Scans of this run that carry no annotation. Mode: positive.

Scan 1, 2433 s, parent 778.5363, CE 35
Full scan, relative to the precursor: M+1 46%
>20%: 500.460 518.387 688.165 666.314
5-20%: 742.232 433.327 699.107 571.440 595.363 443.504 585.724 536.428 675.886 759.831 587.399
<5%: 404.190 482.487 286.837 343.372 540.350

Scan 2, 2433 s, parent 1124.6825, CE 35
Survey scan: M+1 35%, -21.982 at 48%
>20%: 1065.781 1066.658 1106.615 1105.654
5-20%: 995.707 994.602
<5%: 1038.706 1037.739 1096.567 1095.584

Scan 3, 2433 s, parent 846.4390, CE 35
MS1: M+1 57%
>20%: 772.171 715.496 828.669 802.197 814.191 757.917 822.288 773.172 771.483 752.551 486.046 683.298
5-20%: 586.584 661.266 568.552 459.403 478.470 809.826 580.468 822.944 714.874 609.234 832.752 491.369 764.425 619.449 504.271 827.489 309.103 415.268 485.128 681.575 829.488 785.277 468.417 615.378

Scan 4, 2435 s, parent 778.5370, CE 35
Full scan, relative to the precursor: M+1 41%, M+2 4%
>20%: 500.321 518.268
5-20%: 355.119 595.354 628.206 621.476 606.426 482.379 742.501 666.951 266.929 760.426 551.302 692.628 649.443
<5%: 665.881 664.646 265.071 450.156 653.567

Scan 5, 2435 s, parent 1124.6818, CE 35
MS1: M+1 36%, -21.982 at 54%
>20%: 1066.612 1065.642 1106.606
5-20%: 1105.643 995.583 994.589
<5%: 1038.627 1096.590

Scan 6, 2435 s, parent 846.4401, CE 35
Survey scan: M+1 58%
>20%: 771.925 814.412 828.664 715.356 827.805 705.431 763.839 824.582 815.035 802.519 485.054 728.296 608.707
5-20%: 819.811 809.860 759.025 665.922 432.145 660.671 410.128 656.267 786.819 536.657 683.399 684.393 655.229 757.911 639.567 484.298 629.413 752.276 516.224 745.108 682.611 665.123 486.467

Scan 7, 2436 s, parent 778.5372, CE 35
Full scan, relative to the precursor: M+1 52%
>20%: 500.328 518.304
5-20%: 578.189 759.557 586.600 357.358 595.799 665.509 551.570 224.063 494.259 645.157 347.239
<5%: 760.395 392.116

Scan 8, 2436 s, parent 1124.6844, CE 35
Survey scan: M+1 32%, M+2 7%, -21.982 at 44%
>20%: 1066.602 1065.641 1106.693 1105.765
5-20%: 995.579 994.583
<5%: 1038.570 1096.656 1037.599 1095.566

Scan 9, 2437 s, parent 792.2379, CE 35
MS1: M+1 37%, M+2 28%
>20%: 377.953 310.123 375.943 377.176
5-20%: 308.105 774.171 773.349
<5%: 680.092 577.365 285.063 764.498 563.548

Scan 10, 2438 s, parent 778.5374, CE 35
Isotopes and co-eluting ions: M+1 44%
>20%: 518.444 500.288 760.128 639.500 647.510
5-20%: 445.311 680.185 732.154 342.117 370.748 564.104 447.028 497.216 714.116
<5%: 665.867

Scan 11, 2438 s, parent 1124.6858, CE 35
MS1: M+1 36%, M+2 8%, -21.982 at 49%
>20%: 1066.601 1065.657 1106.644
5-20%: 1105.689 995.708 994.620
<5%: 1038.665 1037.677 1096.643

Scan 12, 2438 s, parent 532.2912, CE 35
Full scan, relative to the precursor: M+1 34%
>20%: 397.894 306.755 260.740 510.298 412.003 200.172 469.205 487.297 349.177 489.114 515.242 424.127 523.119 316.343 430.986 335.038 394.132 514.143
5-20%: 472.157 414.914 160.205 254.042 308.370 499.220 501.492 517.158 295.247 417.289

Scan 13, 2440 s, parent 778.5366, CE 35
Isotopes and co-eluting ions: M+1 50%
>20%: 500.388 331.052 679.313 760.918
5-20%: 645.303 546.407 372.026 518.258 679.952 256.977 371.262
<5%: 666.753

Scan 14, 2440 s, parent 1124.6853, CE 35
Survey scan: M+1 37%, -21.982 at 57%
>20%: 1066.626 1065.667 1106.638 1105.629
5-20%: 994.516 995.599
<5%: 1096.602 1037.672 1038.693 863.514 1095.606

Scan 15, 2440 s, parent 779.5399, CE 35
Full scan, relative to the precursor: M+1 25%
>20%: 500.401 518.536
5-20%: 519.502 501.342 761.466 667.436 727.928 648.316 681.665 552.486 705.436 389.420 743.487 595.664
<5%: 692.994 419.090 568.044 449.158 553.228 596.400 607.327 645.030 628.417 751.198 470.553

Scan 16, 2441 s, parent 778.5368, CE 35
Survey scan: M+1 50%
>20%: 500.306 518.142 750.517 760.419
5-20%: 647.586 710.487 504.089 665.761 732.185 700.400 668.552 282.154 667.085 694.254
<5%: 471.495 615.450 684.503 521.019

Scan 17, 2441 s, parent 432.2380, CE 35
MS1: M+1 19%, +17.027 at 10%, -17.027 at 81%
>20%: 415.135
5-20%: 414.463

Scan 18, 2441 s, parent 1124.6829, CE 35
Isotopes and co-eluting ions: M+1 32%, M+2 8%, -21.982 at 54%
>20%: 1066.625 1065.578 1106.711
5-20%: 1105.739 995.602
<5%: 1096.636 1038.612

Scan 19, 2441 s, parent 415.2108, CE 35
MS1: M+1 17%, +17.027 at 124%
>20%: 119.157 295.098
5-20%: 277.017 247.007 127.140 259.048 397.223 279.193 396.420 324.268
<5%: 407.148 347.011 117.119 199.142

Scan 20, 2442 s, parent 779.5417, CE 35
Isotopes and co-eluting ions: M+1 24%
>20%: 500.316 501.419 518.354 681.345 600.516 761.355 649.700
5-20%: 519.373 617.508 231.288 743.164 522.115 546.890 533.400 667.643 595.830 598.811 273.089 616.308
<5%: 633.270 453.014

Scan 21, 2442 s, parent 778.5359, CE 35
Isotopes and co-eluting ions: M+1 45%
>20%: 518.367 500.359 742.158 665.666
5-20%: 357.350 703.746 760.230 267.095 624.645 424.454 728.458 566.030 441.420

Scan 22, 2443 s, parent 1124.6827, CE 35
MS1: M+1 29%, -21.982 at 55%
>20%: 1066.626 1065.630 1106.646
5-20%: 1105.650 995.634
<5%: 1038.717 994.524 1096.776

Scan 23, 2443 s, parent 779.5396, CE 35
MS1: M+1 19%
>20%: 500.458 519.264 715.244 518.439 761.651
5-20%: 455.207 505.675 501.295 524.014 764.282 762.303 734.603 667.658 451.164 308.144 593.565
<5%: 520.975 570.133 729.190

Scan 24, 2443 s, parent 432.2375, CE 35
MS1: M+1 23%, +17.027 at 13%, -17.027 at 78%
>20%: 415.210 414.232
5-20%: 396.484 397.313 318.220
<5%: 270.231 343.697 395.849 233.200 423.361

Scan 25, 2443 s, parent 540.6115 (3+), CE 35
>20%: 735.585 509.333 736.458 517.931 327.102 289.013 531.848 480.694 479.324 213.344 407.031 455.120
5-20%: 523.159 522.175 464.337 338.110 472.112 514.252 311.633 287.666 923.542 409.210 579.153 512.030 498.568
<5%: 442.425

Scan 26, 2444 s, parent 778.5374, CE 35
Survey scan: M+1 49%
>20%: 500.316 518.374 667.004 430.995
5-20%: 595.330 377.824 258.239 657.470 552.116 341.312 376.235 760.104 309.332 504.899
<5%: 639.739 586.226 646.254 690.944 741.984

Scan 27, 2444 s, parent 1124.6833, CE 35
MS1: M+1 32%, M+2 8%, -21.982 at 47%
>20%: 1066.618 1065.625 1106.597
5-20%: 1105.645 995.620 994.663
<5%: 1096.598 1038.742

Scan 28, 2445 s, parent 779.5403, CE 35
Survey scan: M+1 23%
>20%: 518.367 500.412 519.377
5-20%: 667.505 638.053 761.481 645.529 540.383 671.522 501.201 341.229 742.685 700.830 675.289 469.011
<5%: 549.278 595.134 697.979 669.312

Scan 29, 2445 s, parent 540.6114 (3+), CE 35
>20%: 249.217 504.377 523.343 389.137 419.770 522.681 323.239 481.475 375.083 259.207 354.599 476.477 408.478 494.235 270.045

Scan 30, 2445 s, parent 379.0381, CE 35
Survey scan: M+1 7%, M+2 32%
>20%: 310.959 309.978

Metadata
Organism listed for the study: Brassica oleracea var. capitata
Instrument: LTQ-FT (Thermo Fisher Scientific)
This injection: cultivar: T-767; organism: Brassica oleracea var. capitata; tissue: leaf
Project: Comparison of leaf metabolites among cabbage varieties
